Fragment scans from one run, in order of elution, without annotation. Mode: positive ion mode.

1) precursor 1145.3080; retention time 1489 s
207.0687 11
218.7997 6
221.0869 5
223.0645 8
237.0788 100
238.0796 17
239.0755 12
281.0507 6
341.0163 6
696.5352 5

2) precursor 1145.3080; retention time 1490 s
236.9782 100
238.0676 45
239.0570 25
311.1653 48
355.0280 58
356.0518 35
371.1235 24
429.1551 25
681.2225 28
1128.4589 44

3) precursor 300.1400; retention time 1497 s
129.0864 16
156.1551 20
159.1444 26
168.1441 11
179.1703 26
215.0511 14
245.1298 66
269.2042 10
282.2260 100
283.3059 93

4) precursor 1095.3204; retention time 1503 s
365.4325 24
760.7765 27
1036.1143 18
1036.7382 20
1038.9110 15
1066.8901 25
1074.8978 81
1076.7312 16
1078.0841 100
1078.9811 33

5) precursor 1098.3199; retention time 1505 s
537.3941 13
897.8406 14
969.7342 33
983.7667 15
1013.4571 20
1038.2023 17
1039.7262 100
1079.7426 33
1080.8164 41
1089.7841 32

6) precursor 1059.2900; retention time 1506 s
281.0438 39
283.0727 32
355.0689 71
356.0453 85
357.1000 100
358.0307 56
431.0864 56
505.1570 40
506.1226 43
1042.2191 46

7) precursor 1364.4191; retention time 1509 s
994.0323 35
1046.5107 41
1125.6759 36
1247.3553 46
1272.2599 34
1277.9550 100
1280.0553 34
1299.6193 60
1306.8457 67
1316.5975 41

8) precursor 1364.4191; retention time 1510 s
494.5231 28
496.9486 23
841.5568 19
1001.0107 31
1299.6145 33
1303.1023 24
1304.9908 33
1308.1860 44
1346.1942 100
1347.0161 27

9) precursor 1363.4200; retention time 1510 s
640.3922 55
682.4633 72
979.7957 80
1059.2034 100
1302.5406 60
1303.6062 55
1306.1471 70
1322.0145 98
1327.6865 61
1344.9310 52

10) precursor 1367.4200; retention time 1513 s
355.0204 55
445.0970 37
1019.7231 40
1249.1968 57
1282.1989 58
1283.0570 57
1314.1416 40
1325.1410 33
1348.9934 100
1349.9705 54

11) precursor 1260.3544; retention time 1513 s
1127.5717 25
1169.6188 21
1200.5333 13
1201.9229 13
1208.9154 17
1213.5419 13
1226.0691 19
1231.9076 34
1242.9271 100
1243.9010 60

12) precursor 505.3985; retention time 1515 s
252.9501 42
281.1152 16
445.2556 20
446.5243 22
487.3479 70
488.3009 74
496.1959 23
496.8699 29
497.6997 16
505.3928 100

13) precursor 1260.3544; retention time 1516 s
1154.9089 30
1170.8359 23
1175.5654 28
1200.6990 59
1201.8888 34
1202.7816 44
1222.2406 24
1224.3855 25
1242.2548 57
1243.0104 100

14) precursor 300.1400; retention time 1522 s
211.1661 7
213.1503 7
242.1900 29
244.9201 33
254.0567 8
255.2226 8
258.2845 7
282.0912 100
283.2690 44
284.0034 23

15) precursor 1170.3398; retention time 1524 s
519.2202 42
520.5560 30
897.7077 41
899.2736 41
1013.4957 45
1085.6108 30
1113.1635 33
1135.5161 33
1153.1283 100
1153.8912 55

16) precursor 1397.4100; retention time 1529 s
1052.3912 3
1125.2458 5
1126.2590 10
1346.2383 3
1347.7365 63
1348.3486 100

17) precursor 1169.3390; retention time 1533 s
357.7534 49
903.7240 57
987.5634 54
1073.3300 35
1082.0526 76
1110.6355 33
1114.8186 100
1123.8553 38
1150.2195 37
1152.1123 31

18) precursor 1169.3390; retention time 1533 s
362.2333 23
972.9272 32
1026.9840 25
1050.1193 24
1057.7456 22
1113.8568 100
1126.7227 22
1133.2040 64
1151.5005 36
1160.1959 43

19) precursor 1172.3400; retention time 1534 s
548.2552 28
817.7343 18
919.9026 100
990.7821 37
1013.5540 19
1083.0817 42
1109.6992 20
1131.5067 68
1132.9897 29
1153.9645 60

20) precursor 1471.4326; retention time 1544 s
163.0596 5
207.0685 10
223.0631 10
225.0437 4
237.0791 100
238.0800 18
239.0754 7
281.0505 5
311.0972 3

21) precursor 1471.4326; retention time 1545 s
149.0439 5
207.0681 11
223.0642 10
237.0790 100
238.0799 16
281.0516 6
311.0998 6

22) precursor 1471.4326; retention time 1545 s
1126.2118 4
1199.2557 4
1200.3207 11
1421.3623 34
1422.3096 100

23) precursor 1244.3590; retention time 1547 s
285.0261 29
880.6318 19
907.7271 49
1187.7236 55
1200.5883 42
1201.3032 33
1226.9662 12
1227.7235 100
1232.4814 22
1236.8060 12

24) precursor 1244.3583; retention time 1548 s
1158.6290 62
1169.2451 41
1183.8170 11
1207.9331 19
1209.1143 54
1226.1227 30
1226.8877 100

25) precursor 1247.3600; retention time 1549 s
857.4154 12
898.7587 12
913.1952 39
998.9252 15
1131.2415 40
1190.0383 56
1193.9751 40
1229.0457 100

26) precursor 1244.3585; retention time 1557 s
800.7893 24
1066.0646 29
1170.0297 32
1188.6296 27
1208.7035 37
1210.7190 85
1212.5917 50
1213.6670 27
1228.0608 100
1228.8857 29

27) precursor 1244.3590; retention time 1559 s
1112.7001 12
1131.0911 11
1184.8712 13
1187.5797 18
1201.2810 13
1206.9298 17
1209.7649 14
1212.7435 13
1226.9670 100
1227.9844 92

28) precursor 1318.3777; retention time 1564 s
666.3599 44
971.6195 46
986.9011 39
1223.6906 91
1234.0416 42
1260.8818 46
1261.9725 100
1284.6740 32
1287.6167 37
1301.6357 36

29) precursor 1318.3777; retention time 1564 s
1117.9430 41
1215.5320 42
1223.1185 44
1256.0769 71
1259.8667 31
1262.4537 43
1282.2134 35
1291.1484 32
1300.1942 100
1301.4635 73

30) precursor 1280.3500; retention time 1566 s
281.0122 42
355.0463 100
356.0531 75
357.0370 84
429.0748 84
430.0971 63
431.0739 77
432.0594 44
504.1225 49
505.0575 49

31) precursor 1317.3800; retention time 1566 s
661.6338 39
884.6696 49
1248.6459 100
1265.1952 30
1265.9127 77
1269.0651 25
1279.6243 28
1298.8524 71
1299.9169 22
1300.8198 66

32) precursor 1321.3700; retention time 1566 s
805.6824 100
1001.5715 35
1061.9607 58
1069.5616 33
1093.8805 16
1126.9438 15
1262.6129 50
1267.0271 41
1295.5220 19
1304.6388 86

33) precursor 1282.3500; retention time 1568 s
281.0690 3
355.0311 6
356.0868 5
357.1522 7
430.0606 3
431.0094 5
432.1865 4
505.0733 4
506.0929 3
1282.3435 100

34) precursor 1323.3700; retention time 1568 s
806.5049 39
1214.7227 32
1262.8993 67
1267.6724 97
1272.5391 34
1279.3727 43
1287.0554 28
1294.1980 100
1305.1298 76
1306.1357 43

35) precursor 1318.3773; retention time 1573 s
536.4124 47
874.7311 51
1179.0729 32
1199.7954 64
1261.2803 53
1267.7184 34
1270.1302 53
1288.3092 100
1300.8988 87
1301.9752 46

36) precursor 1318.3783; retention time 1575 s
905.7639 38
1039.6687 85
1174.7075 37
1232.7267 88
1260.8182 49
1268.4447 61
1285.8246 50
1299.8131 61
1301.0267 100
1312.1342 36

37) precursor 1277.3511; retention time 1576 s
281.1181 35
341.0041 21
354.9720 100
356.0660 32
429.1357 95
430.0736 46
503.2137 39
504.0992 43
1259.6185 27
1260.2681 24

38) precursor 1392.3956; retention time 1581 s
1051.9098 63
1122.3762 30
1215.7010 59
1308.2175 26
1336.3584 61
1356.4623 100
1357.5306 67
1362.9301 12
1375.2756 93
1376.4517 87

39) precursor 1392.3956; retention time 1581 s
1247.0525 35
1262.0031 32
1334.3687 55
1342.6646 49
1361.9805 42
1365.9744 29
1374.0052 100
1375.0278 63
1376.3291 63
1383.3787 62

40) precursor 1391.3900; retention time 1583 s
1319.2339 56
1325.7992 81
1327.0917 100
1332.1237 70
1336.2866 46
1356.7208 51
1358.9058 37
1371.0233 86
1372.1423 59
1373.9637 80

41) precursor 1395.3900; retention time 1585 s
924.9348 88
1118.6581 71
1278.0975 74
1295.1646 44
1328.7021 70
1330.1453 28
1332.5442 31
1336.3109 100
1338.0474 85
1341.1298 67

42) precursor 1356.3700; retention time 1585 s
355.0121 4
356.0610 4
357.0318 5
429.0250 3
430.1243 5
431.0602 6
432.0610 4
505.0890 3
506.1294 2
1356.3643 100

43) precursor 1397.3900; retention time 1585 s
831.4924 35
1145.2490 36
1254.5638 98
1298.1930 54
1312.5918 73
1316.0616 33
1338.3013 68
1359.7090 67
1366.9489 62
1378.9636 100

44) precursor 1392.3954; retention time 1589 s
1327.9601 100
1332.0796 32
1333.4498 43
1335.9232 78
1344.8054 34
1349.4810 23
1356.2855 31
1358.2280 40
1375.0416 11
1376.1100 49

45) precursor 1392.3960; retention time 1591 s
1260.4780 18
1274.2087 17
1290.6478 19
1297.1199 39
1306.8761 23
1310.8734 23
1327.1212 47
1338.6545 31
1373.8929 29
1375.1115 100

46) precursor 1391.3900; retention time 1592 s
853.6770 15
1296.3890 26
1305.1112 18
1326.2606 100
1327.4762 16
1356.2142 15
1357.1542 21
1372.2290 22
1373.3242 23
1374.0897 59

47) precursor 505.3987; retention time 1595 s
252.9421 43
281.0846 48
282.0520 20
283.0266 74
342.9290 17
417.0878 43
487.4911 39
488.4232 35
497.0095 17
505.3948 100

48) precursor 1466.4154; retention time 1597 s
1377.0133 73
1408.1168 34
1417.8073 14
1448.8918 100

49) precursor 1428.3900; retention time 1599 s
340.9829 47
355.0501 91
356.0618 66
357.1173 59
429.0005 100
430.0014 80
431.0057 78
503.0586 37
504.1164 42
505.0417 49

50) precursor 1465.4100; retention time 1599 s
727.3378 47
1130.0442 100
1393.9023 37
1407.3081 89
1418.4365 37
1421.1320 67
1428.0081 99
1446.1539 46
1447.0701 46
1448.1016 41

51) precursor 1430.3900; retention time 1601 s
342.9605 47
355.0276 65
356.0088 60
356.9879 67
429.0551 70
430.0817 72
431.0562 100
432.1025 65
505.1068 48
506.1226 45

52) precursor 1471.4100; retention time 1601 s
743.6981 20
1107.5537 45
1151.7969 21
1327.5529 25
1407.3051 97
1417.3926 45
1427.1810 34
1435.6431 21
1451.8142 20
1453.8936 100

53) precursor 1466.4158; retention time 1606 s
1071.8577 6
1222.0046 10
1284.0334 7
1404.1273 6
1407.7344 25
1409.3234 6
1413.8138 14
1436.5553 12
1449.1290 7
1466.3995 100

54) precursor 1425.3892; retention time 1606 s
341.0661 32
341.9755 23
355.0708 82
356.0654 34
357.0468 25
429.1862 100
430.0820 45
431.1263 34
503.0868 63
504.0764 30

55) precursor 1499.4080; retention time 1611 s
149.0446 73
207.0322 46
221.0838 100
225.0426 62
266.9987 40
281.0508 100
299.0611 51
341.0169 73
355.0696 46
359.0286 42

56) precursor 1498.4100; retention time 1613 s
325.0757 16
326.9715 10
341.0008 34
355.0102 75
369.1903 4
415.0342 10
429.0246 100
503.0447 50
577.0861 10
1480.4095 4

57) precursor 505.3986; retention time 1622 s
221.1267 22
252.9197 80
281.0037 63
282.0998 29
283.0101 100
417.0583 55
445.2680 21
447.2749 55
487.2983 78
488.3090 93

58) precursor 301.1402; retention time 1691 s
191.1487 38
205.2603 38
213.1689 48
243.1021 39
245.1357 63
283.2246 82
284.1246 100

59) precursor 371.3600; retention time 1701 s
162.1420 42
190.1793 41
243.2227 44
244.1851 100
245.1877 44
258.2491 49
259.2244 47
260.2241 63
274.2529 46
288.2916 53

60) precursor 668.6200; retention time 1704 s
257.7747 4
283.2221 16
311.3099 12
369.3574 60
370.3693 100
371.3096 82
650.5839 17
651.5162 14
659.8358 7

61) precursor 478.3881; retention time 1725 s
415.1407 15
418.2107 16
419.1932 41
420.1817 25
421.0428 23
447.4418 29
460.2799 100
461.3166 42
469.6818 15
478.3940 76

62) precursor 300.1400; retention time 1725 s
170.9594 34
179.0351 56
197.0721 26
198.8411 20
216.2245 21
223.1723 20
232.1740 28
238.1726 21
243.9985 37
282.3075 100

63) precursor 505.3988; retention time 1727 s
253.0558 29
387.1992 24
421.0253 20
447.2898 41
449.4154 21
463.0240 25
487.4839 74
488.3383 100
489.3931 17
496.7938 50

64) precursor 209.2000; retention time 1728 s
100.1356 8
139.1619 22
149.0159 100
167.1227 55
182.2334 36
190.1719 6
191.1000 90

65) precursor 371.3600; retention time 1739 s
161.1921 34
162.1403 37
216.1352 42
243.1943 36
244.1707 100
258.2195 59
259.2070 44
260.2502 59
274.2419 40
288.2675 52

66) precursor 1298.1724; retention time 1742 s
673.5168 43
1045.8761 23
1238.1641 16
1249.0320 15
1262.8859 16
1266.9559 16
1279.0121 100
1280.2318 44
1280.9773 41
1281.9211 47

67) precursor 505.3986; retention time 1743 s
253.0567 13
387.2963 12
445.1906 23
446.0801 13
447.1248 31
487.4222 68
488.2652 55
497.1505 72
499.5902 12
505.4051 100

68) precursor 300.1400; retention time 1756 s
153.0288 52
185.0049 41
213.1938 89
239.9803 98
243.0811 70
255.2131 49
259.1580 41
263.7464 100
265.9921 49
283.0959 87

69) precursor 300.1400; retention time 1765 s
123.1282 14
129.0746 16
157.0905 28
171.1457 47
215.1425 15
240.0815 23
245.1966 63
276.7886 41
282.2135 100
283.2661 98

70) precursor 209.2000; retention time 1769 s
139.1328 25
149.0591 100
167.0150 50
191.1089 80

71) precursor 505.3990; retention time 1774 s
283.0712 23
388.8468 16
445.2285 36
446.2132 42
447.1600 67
462.3062 19
487.2409 95
488.3453 100
496.2218 15
497.1258 93

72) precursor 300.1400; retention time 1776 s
86.0893 19
144.1382 15
189.0194 13
199.0941 31
225.2578 18
226.0366 12
240.0800 20
241.2440 10
256.2125 27
283.1658 100

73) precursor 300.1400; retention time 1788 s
106.0813 76
158.1615 34
170.1693 42
222.2141 40
225.2059 43
243.2629 41
245.2293 93
256.9099 87
282.1396 100
283.2611 82

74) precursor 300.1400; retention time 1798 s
212.0897 6
224.2735 5
227.2564 6
240.2031 16
244.9310 10
264.2859 7
273.3426 6
282.3415 28
283.2146 7
300.1440 100

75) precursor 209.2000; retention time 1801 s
139.0828 25
148.9944 100
153.1895 4
166.9527 57
182.1801 30
191.0171 79

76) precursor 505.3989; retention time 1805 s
252.9464 37
361.3802 33
420.7089 30
445.9463 24
447.1833 57
469.0415 25
487.2934 87
488.2221 100
496.6020 69
497.3840 32

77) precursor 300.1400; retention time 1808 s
106.0804 16
170.8933 38
181.8282 13
189.1701 10
232.1939 45
240.1903 100
241.9336 19
245.1738 46
282.1637 80
283.1515 42

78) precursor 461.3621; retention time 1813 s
83.0974 8
85.0598 35
141.0822 77
148.9958 9
155.1528 59
289.0158 100
303.0413 79
307.1613 37
321.1495 31
443.2556 8

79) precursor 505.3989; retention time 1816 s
253.1955 19
420.1828 25
445.3100 51
447.2581 55
448.2861 15
449.1906 17
469.2364 24
487.5092 76
488.3777 84
496.9891 100

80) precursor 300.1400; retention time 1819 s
106.1372 8
123.1057 7
165.1160 16
199.2522 15
214.8641 13
240.2547 59
241.2231 57
245.1168 46
254.2466 17
283.2609 100

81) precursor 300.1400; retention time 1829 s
138.9077 57
174.1297 99
179.0382 24
214.9742 48
240.8530 100
242.0362 69
245.0143 61
253.9284 57
256.2288 22
283.1508 100

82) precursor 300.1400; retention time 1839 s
178.1248 13
200.8396 7
212.0176 8
231.0403 7
240.1974 18
241.1814 25
245.1495 25
258.2639 9
282.2292 79
283.3404 100

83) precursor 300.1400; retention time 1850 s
170.1075 45
183.0742 30
188.1837 33
240.0653 51
241.1409 33
245.0862 100
252.1951 32
263.2834 34
265.2636 43
283.1563 72

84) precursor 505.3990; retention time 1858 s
370.7191 17
387.1165 49
420.0799 17
420.9052 36
445.2904 43
447.0815 56
487.3284 58
488.3501 100
496.9003 41
497.5601 34

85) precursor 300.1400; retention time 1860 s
171.1005 13
214.9432 14
240.1825 14
241.1676 8
242.2010 11
245.1596 100
246.0076 16
259.1821 10
282.1814 85
283.3504 82

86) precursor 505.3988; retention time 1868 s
387.0672 40
389.0872 27
420.1135 28
420.9313 22
446.0562 30
447.1528 71
487.3133 94
488.3125 100
496.8362 59
497.4758 66

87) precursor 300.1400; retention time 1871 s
167.8647 32
178.1754 20
188.9247 20
203.1716 19
206.1419 34
212.1021 41
240.0194 29
241.0909 42
244.9851 100
281.9945 66

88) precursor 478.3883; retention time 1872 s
361.9677 22
418.2585 57
419.2073 25
420.0670 26
421.2679 30
443.1980 22
447.3675 57
460.2803 100
461.2389 65
469.6953 25

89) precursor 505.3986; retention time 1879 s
253.0549 14
387.2157 14
417.2816 14
420.9440 13
445.2011 41
447.1299 44
469.4591 12
487.4178 32
488.3870 74
497.1887 100

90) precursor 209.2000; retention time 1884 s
139.0856 27
148.9955 100
152.1700 4
153.1607 5
166.2049 5
167.0143 44
190.9825 81

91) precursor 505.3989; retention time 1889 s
386.9628 23
420.9494 25
432.0252 26
445.1539 51
447.1007 64
469.3547 20
487.2451 68
488.3199 100
496.6529 59
497.4704 40

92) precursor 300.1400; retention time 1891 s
106.0941 26
109.1356 10
132.1271 7
179.2045 24
216.2442 10
225.2867 9
240.1790 18
245.2922 27
282.1269 82
283.1917 100

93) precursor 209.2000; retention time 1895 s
139.1084 26
149.0067 100
167.0627 56
182.1742 39
191.0165 98

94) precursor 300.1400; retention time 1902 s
192.1062 25
200.1483 54
240.1556 35
242.0771 42
245.0804 100
257.1117 26
272.8432 14
282.2221 47
283.1355 28
283.7647 23

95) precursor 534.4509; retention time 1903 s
186.1059 46
416.1645 26
417.1568 24
419.1640 34
474.2723 48
475.2121 61
476.3464 64
477.2272 46
516.4379 39
517.4534 100

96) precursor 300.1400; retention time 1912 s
120.1467 42
188.0702 22
240.0355 17
242.2885 23
243.0199 17
245.1255 100
254.2072 58
283.1395 100

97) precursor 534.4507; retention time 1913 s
186.0380 51
256.3216 47
417.0390 63
449.1982 37
474.5027 55
475.3092 59
476.3235 84
477.2113 63
516.5015 100
517.3705 99

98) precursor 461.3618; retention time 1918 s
85.0835 45
99.0601 45
141.0780 90
149.0111 11
155.1312 65
289.0547 100
303.0336 90
307.0959 42
321.1187 29
461.3558 13

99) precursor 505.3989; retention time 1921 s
387.1695 14
421.1656 18
445.0984 37
447.2718 25
448.3050 17
469.3252 16
487.3769 42
488.4324 40
497.2080 69
505.4055 100

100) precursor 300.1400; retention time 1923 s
89.9801 30
149.0973 24
198.1532 20
198.9309 18
239.8711 13
242.0614 20
245.2346 30
260.0486 14
282.3234 32
283.2458 100

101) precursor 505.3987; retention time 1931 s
387.2209 16
389.3663 10
420.1432 10
445.0098 27
446.1251 9
447.1899 18
487.4444 22
488.2601 34
497.0341 31
505.3916 100

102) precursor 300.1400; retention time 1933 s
107.9770 8
185.0889 9
189.0620 8
240.1705 44
241.1000 28
245.1829 35
264.2219 18
280.1630 20
282.1510 100
283.2264 20

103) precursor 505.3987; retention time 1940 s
252.9110 28
387.1457 36
389.1541 20
445.1366 67
446.0857 40
447.1945 46
448.3802 35
487.2825 77
488.2992 100
497.0650 81

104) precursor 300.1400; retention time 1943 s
127.1326 11
200.1988 24
240.2721 100
245.2147 82

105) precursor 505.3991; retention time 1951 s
253.2622 12
269.0737 15
445.0985 19
446.0544 21
447.1503 30
487.5314 44
488.3795 36
496.8799 44
497.4930 25
505.3957 100

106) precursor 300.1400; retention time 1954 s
154.0776 16
199.2490 24
242.2821 38
244.9150 85
253.8403 24
255.3058 49
256.2729 32
281.2777 16
282.0789 44
283.2257 100

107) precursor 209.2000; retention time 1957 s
139.0552 23
149.0133 100
153.1848 4
166.1975 5
167.0665 42
182.1724 28
191.0157 78

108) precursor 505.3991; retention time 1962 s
380.2649 9
420.0177 10
445.1505 23
447.0391 41
463.0338 12
477.5339 14
488.3108 46
496.8334 55
497.4893 10
505.4059 100

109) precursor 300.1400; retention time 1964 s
113.1100 16
185.0558 19
235.2228 30
240.0363 100
245.1056 80
254.2654 38
256.1877 20
265.1927 26
281.2091 17
282.1786 33

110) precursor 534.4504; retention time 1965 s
186.1481 25
417.1927 18
452.9604 13
474.1710 13
475.1474 26
476.1205 16
477.1300 25
516.2976 34
517.3441 35
534.4478 100

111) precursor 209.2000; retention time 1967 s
100.1304 13
139.1613 29
149.0055 100
153.1954 8
166.9424 66
191.0600 95

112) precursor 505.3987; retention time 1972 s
363.2427 28
387.0772 46
445.2026 82
446.2896 32
447.1035 52
477.1404 27
487.4256 100
488.3986 75
496.2021 25
496.8870 40

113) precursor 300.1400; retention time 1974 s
145.1647 29
159.1097 55
169.1035 37
170.9303 21
199.0439 18
214.1710 16
226.9251 100
228.1117 20
245.0766 37
282.1673 91

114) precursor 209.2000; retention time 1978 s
100.1261 6
139.1183 29
149.0191 100
153.1078 4
167.0251 52
182.2138 35
191.1245 89

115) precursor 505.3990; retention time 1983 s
253.1054 37
387.1567 45
445.1661 87
446.1227 37
447.1917 80
462.9523 26
487.3258 100
488.3220 81
496.8886 72
497.5249 54

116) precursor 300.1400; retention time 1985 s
214.1505 28
219.1048 76
230.2637 55
240.2595 46
245.0431 97
258.8455 51
272.9858 36
283.1373 100
291.2886 70

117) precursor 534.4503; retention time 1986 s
186.0470 45
417.0403 39
449.0172 45
474.1492 41
475.1696 63
476.1068 50
477.0068 48
516.4036 100
517.3986 68
525.3343 56

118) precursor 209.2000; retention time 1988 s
100.1221 10
139.0771 29
148.9770 100
153.1717 7
166.9913 67
182.1950 48
190.1888 8
191.0364 91

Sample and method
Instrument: LTQ Velos ETD
Study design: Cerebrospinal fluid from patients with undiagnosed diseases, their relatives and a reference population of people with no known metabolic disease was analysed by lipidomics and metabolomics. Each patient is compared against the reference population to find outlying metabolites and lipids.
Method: LC-MS/MS lipidomics, positive mode
Run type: pooled QC
Dataset: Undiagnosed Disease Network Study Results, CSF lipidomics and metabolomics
